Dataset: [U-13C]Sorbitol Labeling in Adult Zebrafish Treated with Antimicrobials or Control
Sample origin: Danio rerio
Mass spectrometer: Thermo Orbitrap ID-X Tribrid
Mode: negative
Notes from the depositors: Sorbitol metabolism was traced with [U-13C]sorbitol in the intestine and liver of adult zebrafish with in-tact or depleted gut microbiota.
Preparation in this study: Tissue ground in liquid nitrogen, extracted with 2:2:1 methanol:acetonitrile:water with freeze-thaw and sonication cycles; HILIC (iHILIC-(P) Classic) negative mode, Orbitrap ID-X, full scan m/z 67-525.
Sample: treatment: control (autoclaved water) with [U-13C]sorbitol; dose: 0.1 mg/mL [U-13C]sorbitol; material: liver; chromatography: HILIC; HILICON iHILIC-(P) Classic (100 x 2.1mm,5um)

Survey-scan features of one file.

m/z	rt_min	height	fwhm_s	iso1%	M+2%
111.020	3.62	3.9e3	5	-	-
134.866	3.63	3.8e3	11	-	-
73.030	3.64	9.2e4	9	-	-
134.895	3.65	3.0e4	13	-	-
122.025	3.65	2.8e3	5	-	-
306.058	3.66	1.0e4	9	14	-
243.062	3.66	9.4e3	10	14	-
144.012	3.66	4.5e3	11	-	-
303.083	3.66	3.3e3	10	-	-
100.023	3.66	2.6e3	9	-	-
142.020	3.67	1.5e4	57	-	-
75.009	3.67	8.1e3	12	-	-
151.043	3.67	5.7e3	16	-	-
114.936	3.68	8.4e3	2	-	-
185.009	3.70	1.9e4	8	7	-
248.004	3.70	3.3e3	7	-	-
112.999	3.71	7.6e3	16	-	-
147.030	3.71	4.1e3	10	-	-
127.015	3.72	2.6e3	4	-	-
82.041	3.74	3.2e3	7	-	-
131.071	3.75	1.2e4	10	6	-
143.035	3.75	6.3e3	57	-	-
122.025	3.75	4.4e3	19	-	-
87.009	3.76	7.9e4	10	2	-
114.936	3.76	8.9e3	9	-	-
111.009	3.76	5.4e3	10	-	-
118.993	3.77	1.1e4	33	-	-
102.056	3.78	3.7e3	5	-	-
126.031	3.78	2.7e3	25	-	-
151.043	3.80	5.0e3	6	-	-
164.002	3.80	3.3e3	8	-	-
155.005	3.80	3.3e3	28	-	-
135.031	3.82	4.3e4	3	-	-
75.009	3.82	3.2e3	4	-	-
166.054	3.82	3.2e3	13	-	-
68.996	3.85	3.1e4	58	-	-
115.040	3.85	6.3e3	37	-	-
92.025	3.85	3.1e3	14	-	-
135.031	3.86	5.8e4	5	-	-
117.056	3.86	4.0e3	24	-	-
128.010	3.86	3.5e3	65	-	-
133.050	3.86	2.8e3	5	-	-
114.936	3.87	9.2e3	7	-	-
121.031	3.87	4.4e3	13	-	-
113.024	3.87	3.2e3	17	-	-
121.032	3.87	3.0e3	3	-	-
243.984	3.87	2.7e3	5	-	-
142.998	3.89	3.0e3	3	-	-
173.424	3.89	3.0e3	8	-	-
173.082	3.90	2.1e4	10	7	-
111.020	3.90	3.3e3	2	-	-
180.031	3.93	3.0e3	4	-	-
357.101	3.93	2.6e3	7	-	-
112.999	3.94	7.4e3	61	-	-
171.114	3.94	6.7e3	15	10	-
141.019	3.95	9.5e3	16	-	-
253.092	3.95	5.9e3	8	10	-
117.056	3.95	3.1e3	8	-	-
121.944	3.95	3.0e3	8	-	-
156.991	3.96	1.6e4	50	-	-
141.020	3.96	1.1e4	42	-	-
195.033	3.96	6.6e3	7	-	-
131.035	3.96	5.0e3	27	-	-
208.985	3.96	4.8e3	53	-	-
155.005	3.96	3.6e3	16	-	-
254.022	3.96	3.0e3	7	-	-
135.031	3.98	7.3e3	2	-	-
85.030	3.99	2.7e3	5	-	-
99.009	4.00	2.2e4	17	-	-
142.998	4.00	3.4e3	7	-	-
135.045	4.00	3.1e3	4	-	-
114.936	4.01	7.3e3	4	-	-
76.970	4.01	7.1e3	9	-	-
226.012	4.01	2.7e3	37	-	-
134.866	4.02	3.1e3	12	-	-
173.425	4.05	2.6e3	2	-	-
227.999	4.07	3.1e3	22	26	-
139.038	4.08	1.0e4	11	-	-
166.054	4.09	3.7e3	14	-	-
101.026	4.10	2.5e4	7	-	-
71.014	4.10	2.3e4	9	-	-
155.005	4.10	3.3e3	8	-	-
102.028	4.11	2.4e4	8	5	-
76.970	4.11	1.0e4	11	-	-
118.993	4.11	9.7e3	48	-	-
142.998	4.11	3.6e3	10	-	-
173.423	4.11	3.0e3	17	-	-
114.936	4.12	9.8e3	8	-	-
305.012	4.13	3.0e3	33	-	-
103.040	4.14	3.7e4	17	-	-
99.009	4.14	2.6e4	9	3	-
228.993	4.15	1.8e4	28	-	-
166.054	4.15	3.4e3	4	-	-
129.019	4.16	2.4e4	59	-	-
142.998	4.16	4.2e3	5	-	-
73.030	4.17	4.7e4	17	-	-
85.030	4.17	2.7e3	7	-	-
114.936	4.18	8.3e3	5	-	-
151.043	4.18	4.8e3	24	-	-
124.040	4.19	3.8e3	31	-	-
173.424	4.20	3.1e3	16	-	-
147.030	4.22	3.8e3	8	-	-
117.056	4.22	3.5e3	15	-	-
166.055	4.22	2.8e3	4	-	-
128.035	4.24	1.4e4	12	-	-
126.905	4.25	7.4e3	7	-	-
254.022	4.25	3.7e3	4	-	-
119.032	4.26	3.3e3	4	-	-
356.171	4.26	2.7e3	18	-	-
151.043	4.27	5.4e3	26	-	-
102.056	4.27	3.1e3	6	-	-
256.019	4.28	3.8e3	24	-	-
99.009	4.29	7.4e3	4	-	-
273.076	4.29	5.5e3	15	-	-
148.970	4.29	3.0e3	14	-	-
231.943	4.30	1.7e4	14	-	-
187.025	4.30	1.3e4	9	-	-
225.926	4.30	1.1e4	13	-	-
162.940	4.30	9.0e3	12	-	-
316.921	4.30	5.9e3	14	-	-
82.041	4.31	4.2e3	38	-	-
244.897	4.31	3.1e3	12	-	-
99.020	4.31	2.8e3	4	-	-
177.908	4.31	2.7e3	11	-	-
209.949	4.32	4.9e4	9	8	10
161.913	4.32	1.5e4	10	-	-
124.984	4.33	7.8e4	7	-	-
143.991	4.33	1.2e4	14	-	-
236.005	4.35	8.6e4	22	-	-
114.936	4.35	8.6e3	11	-	-
255.018	4.36	1.8e4	23	-	-
243.899	4.36	4.2e3	13	-	-
102.056	4.37	3.5e3	4	-	-
147.030	4.38	3.6e3	11	-	-
237.008	4.39	4.0e3	18	-	-
109.041	4.40	3.0e3	5	-	-
155.005	4.42	3.1e3	19	-	-
141.020	4.43	8.4e3	68	-	-
147.066	4.44	8.6e3	16	-	-
78.959	4.44	3.1e3	39	-	-
114.936	4.46	9.5e3	7	-	-
101.061	4.46	3.5e3	3	-	-
103.042	4.47	2.0e4	10	-	-
103.043	4.47	4.8e3	11	-	-
111.009	4.49	5.5e3	5	-	-
142.998	4.51	3.5e3	4	-	-
111.020	4.51	2.9e3	3	-	-
254.051	4.52	4.8e3	8	14	-
253.031	4.53	8.0e3	28	-	-
185.043	4.53	6.0e3	11	-	-
103.043	4.53	2.6e3	8	-	-
166.018	4.54	5.2e4	8	3	3
99.009	4.54	2.4e4	4	-	-
147.030	4.54	5.8e3	5	-	-
281.099	4.54	5.2e3	9	-	-
121.031	4.54	3.4e3	10	-	-
134.866	4.55	3.1e3	18	-	-
143.035	4.56	6.6e3	5	-	-
119.947	4.56	4.9e3	9	-	-
96.970	4.56	4.3e3	9	-	-
201.025	4.56	3.2e3	42	-	-
142.998	4.58	5.6e3	3	-	-
113.000	4.58	3.1e3	6	-	-
116.972	4.58	3.1e3	13	-	-
130.051	4.60	2.7e3	16	-	-
114.936	4.62	9.2e3	5	-	-
106.041	4.62	2.9e3	8	-	-
226.997	4.63	8.4e4	22	4	18
142.020	4.63	1.3e4	27	-	-
214.021	4.63	3.8e3	8	-	-
172.958	4.63	3.1e3	10	-	-
94.981	4.64	3.9e4	14	-	-
208.985	4.64	5.2e3	18	-	-
151.026	4.65	4.8e4	7	3	-
218.103	4.65	2.3e4	10	9	-
173.009	4.65	8.8e3	19	-	-
147.030	4.65	6.1e3	8	-	-
76.970	4.65	3.6e3	15	-	-
83.014	4.65	3.0e3	8	-	-
110.025	4.65	2.8e3	8	-	-
162.982	4.66	2.9e4	14	-	-
68.996	4.66	2.6e4	21	-	-
141.020	4.66	7.3e3	36	-	-
174.956	4.66	5.1e3	44	-	-
99.006	4.66	3.0e3	15	-	-
152.048	4.67	7.3e3	8	-	-
117.019	4.67	5.3e3	28	-	-
123.902	4.68	3.4e4	33	-	-
88.040	4.68	8.6e3	33	-	-
226.012	4.68	5.2e3	15	-	-
129.019	4.69	3.0e4	13	4	-
114.936	4.69	9.0e3	6	-	-
71.014	4.69	6.9e3	11	-	-
102.056	4.70	3.4e4	8	-	-
165.019	4.70	2.3e4	9	7	-
111.009	4.70	1.5e4	16	-	-
210.044	4.70	8.9e3	8	-	-
179.067	4.70	6.9e3	13	-	-
190.035	4.70	4.3e3	21	-	-
117.055	4.70	3.9e3	11	-	-
